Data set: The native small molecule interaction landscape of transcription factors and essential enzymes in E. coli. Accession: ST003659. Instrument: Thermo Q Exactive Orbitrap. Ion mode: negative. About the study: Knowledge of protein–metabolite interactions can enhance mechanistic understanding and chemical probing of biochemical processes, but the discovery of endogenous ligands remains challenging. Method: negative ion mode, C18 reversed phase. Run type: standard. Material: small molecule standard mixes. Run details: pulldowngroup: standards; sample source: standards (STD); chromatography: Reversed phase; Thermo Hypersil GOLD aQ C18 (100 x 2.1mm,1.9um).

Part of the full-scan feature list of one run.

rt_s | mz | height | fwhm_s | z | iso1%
219 | 283.137 | 2.4e4 | 10 | - | -
219 | 445.208 | 2.1e4 | 38 | - | -
219 | 270.926 | 1.8e4 | 55 | - | -
219 | 346.864 | 1.4e4 | 61 | - | -
219 | 324.939 | 1.4e4 | 57 | - | -
219 | 431.192 | 1.4e4 | 51 | - | -
220 | 197.117 | 2.7e4 | 43 | - | -
222 | 490.857 | 2.4e4 | 40 | - | -
222 | 208.990 | 1.5e4 | 10 | - | -
223 | 245.175 | 5.0e4 | 10 | - | -
223 | 282.150 | 4.5e4 | 4 | - | -
223 | 299.129 | 4.4e4 | 15 | - | -
223 | 156.051 | 1.7e4 | 42 | - | -
223 | 317.103 | 1.5e4 | 4 | - | -
223 | 200.137 | 1.4e4 | 5 | - | -
224 | 315.076 | 3.6e4 | 11 | - | -
224 | 255.103 | 3.3e4 | 8 | - | -
224 | 313.144 | 2.0e4 | 8 | - | -
224 | 214.909 | 1.7e4 | 8 | - | -
224 | 367.212 | 1.2e4 | 11 | - | -
225 | 221.118 | 7.2e4 | 9 | - | -
225 | 375.166 | 1.7e4 | 13 | - | -
225 | 193.086 | 1.4e4 | 5 | - | -
225 | 437.146 | 1.4e4 | 4 | - | -
226 | 299.056 | 3.3e4 | 6 | - | -
226 | 579.301 | 1.9e4 | 13 | - | -
226 | 213.076 | 1.7e4 | 71 | - | -
227 | 261.057 | 7.7e4 | 5 | - | -
227 | 309.060 | 6.4e4 | 4 | - | -
227 | 385.066 | 6.2e4 | 4 | - | -
227 | 427.110 | 4.8e4 | 11 | - | -
227 | 287.059 | 4.6e4 | 4 | - | -
227 | 247.089 | 3.6e4 | 4 | - | -
227 | 399.202 | 3.1e4 | 58 | - | -
227 | 433.244 | 2.8e4 | 54 | - | -
227 | 311.186 | 2.7e4 | 18 | - | -
227 | 345.191 | 2.5e4 | 36 | - | -
227 | 473.239 | 2.5e4 | 41 | - | -
227 | 411.202 | 2.2e4 | 40 | - | -
227 | 401.182 | 2.0e4 | 70 | - | -
